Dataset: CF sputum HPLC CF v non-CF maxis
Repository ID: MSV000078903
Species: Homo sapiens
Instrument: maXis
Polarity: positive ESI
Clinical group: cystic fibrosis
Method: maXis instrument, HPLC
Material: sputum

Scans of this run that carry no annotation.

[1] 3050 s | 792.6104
125.000|6;146.982|16;164.007|5;184.073|100;185.074|16;222.013|5;226.951|8;362.929|4;587.545|5;588.538|7;609.529|5;610.520|5;728.516|5;733.515|19;734.518|8;737.457|7;754.532|4;790.640|7

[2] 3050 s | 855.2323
184.072|48;223.064|35;297.084|20;299.063|23;355.069|100;356.071|55;357.066|56;358.066|24;371.101|49;372.102|49;373.100|30;374.098|26;375.105|18;429.090|40;430.085|17;445.120|24;446.893|19;792.586|33

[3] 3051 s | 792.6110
112.121|6;146.981|15;162.955|6;164.008|10;184.073|100;185.076|16;226.950|6;362.918|9;587.536|8;588.539|5;609.519|7;728.522|9;733.521|31;734.516|12;754.524|8;789.579|6;790.533|7;790.597|5

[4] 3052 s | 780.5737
146.982|26;184.073|100;184.109|5;226.951|14;242.920|5;362.280|9;362.928|6;387.286|5;388.292|5;430.917|5;575.509|10;576.505|5;597.483|24;598.501|7;721.479|29;722.485|14;723.484|8;771.461|4

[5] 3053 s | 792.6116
59.038|4;124.998|6;146.982|13;184.073|100;185.075|9;226.951|14;271.897|3;300.183|4;385.919|6;430.912|8;587.538|6;588.542|4;609.516|6;730.490|6;733.513|23;734.520|15;754.535|5;780.559|4

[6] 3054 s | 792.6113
146.984|10;184.073|100;185.075|9;186.079|7;226.950|6;244.923|3;273.167|3;522.275|3;587.545|6;588.547|3;610.540|4;651.604|3;733.511|14;734.529|7;737.432|3;755.523|3;781.564|4;790.529|4

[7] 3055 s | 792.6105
146.982|7;158.962|5;184.073|100;185.077|8;186.074|3;226.953|4;707.492|3;733.509|8;734.522|3;735.514|3;788.601|5

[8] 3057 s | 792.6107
146.980|4;184.074|100;185.076|12;226.951|8;609.519|6;733.505|13;734.510|4;735.528|3;790.641|3

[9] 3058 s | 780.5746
146.983|19;184.073|100;185.077|4;226.950|6;306.893|4;361.275|4;362.278|5;362.923|3;597.485|8;599.511|3;721.482|12;722.493|4

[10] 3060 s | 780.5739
146.981|19;184.073|100;185.076|3;204.177|4;226.955|3;361.273|4;362.279|3;576.519|4;597.485|12;598.489|6;721.476|9;722.478|4;723.491|6

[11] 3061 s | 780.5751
146.981|22;168.068|5;184.073|100;185.080|4;204.092|3;226.950|8;306.899|3;361.265|4;442.860|5;502.332|3;575.510|3;597.482|12;598.488|10;721.487|4;722.482|6;723.485|6

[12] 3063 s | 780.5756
146.982|20;184.073|100;185.076|12;226.950|6;361.272|6;362.276|7;387.293|8;389.306|8;442.873|5;465.340|4;479.341|4;576.505|5;597.484|13;598.490|8;721.477|16;722.477|7;723.476|6;725.504|5

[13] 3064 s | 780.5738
139.054|4;146.982|24;162.961|3;184.074|100;185.077|7;297.262|4;361.275|6;362.272|4;363.300|4;388.294|6;389.297|7;390.275|4;502.325|8;575.485|4;597.487|6;598.496|4;721.478|14;722.490|8

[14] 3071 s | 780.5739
125.132|4;146.980|20;184.072|100;185.077|5;216.918|5;223.069|4;226.950|9;288.919|12;293.235|5;304.896|6;306.891|5;362.281|9;575.503|5;584.715|4;597.486|5;599.478|7;721.481|8;764.899|5

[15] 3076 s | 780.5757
146.979|17;165.124|6;171.128|5;184.001|5;184.074|100;185.076|5;203.183|5;204.143|5;226.947|6;288.925|7;363.288|10;389.297|5;502.347|5;575.497|6;597.479|7;598.497|7;721.475|9;722.483|7

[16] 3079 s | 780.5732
70.013|6;93.063|7;117.071|7;136.150|8;146.982|23;175.112|7;184.074|100;185.074|15;226.949|11;243.944|7;288.924|16;306.898|8;361.273|7;389.302|8;576.495|7;597.491|16;721.478|9;753.586|7

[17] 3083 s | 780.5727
121.106|5;131.927|5;146.983|5;184.073|100;226.948|6;288.924|5;294.830|5;332.314|5;361.271|5;363.289|5;387.300|7;448.345|5;489.805|5;501.873|5;502.260|5;597.478|14;721.467|11;773.527|5

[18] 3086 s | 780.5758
104.110|7;116.081|7;146.814|6;146.981|21;158.956|7;184.072|100;226.953|6;288.917|6;304.907|7;358.176|7;361.264|6;363.284|8;388.293|13;390.306|8;411.219|6;478.332|10;597.482|10;721.480|14

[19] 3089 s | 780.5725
104.108|8;128.952|8;146.980|28;164.994|18;184.074|100;205.144|8;226.950|14;337.287|8;355.296|9;362.283|8;363.281|9;389.301|9;390.314|12;554.119|8;597.488|22;610.507|8;721.483|25;723.427|8

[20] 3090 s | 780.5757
146.982|15;158.967|7;166.094|7;184.072|100;193.188|6;216.924|6;266.032|6;288.921|11;330.281|7;384.004|6;401.305|8;416.314|6;419.314|7;464.344|7;490.246|7;578.508|8;597.475|13;598.476|7

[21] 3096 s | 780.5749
96.087|8;97.101|10;146.992|8;184.074|100;219.058|8;226.949|13;279.267|8;305.873|8;313.266|7;363.299|9;389.298|8;418.874|7;484.264|8;510.250|8;524.257|8;721.483|20;723.496|8;780.568|16
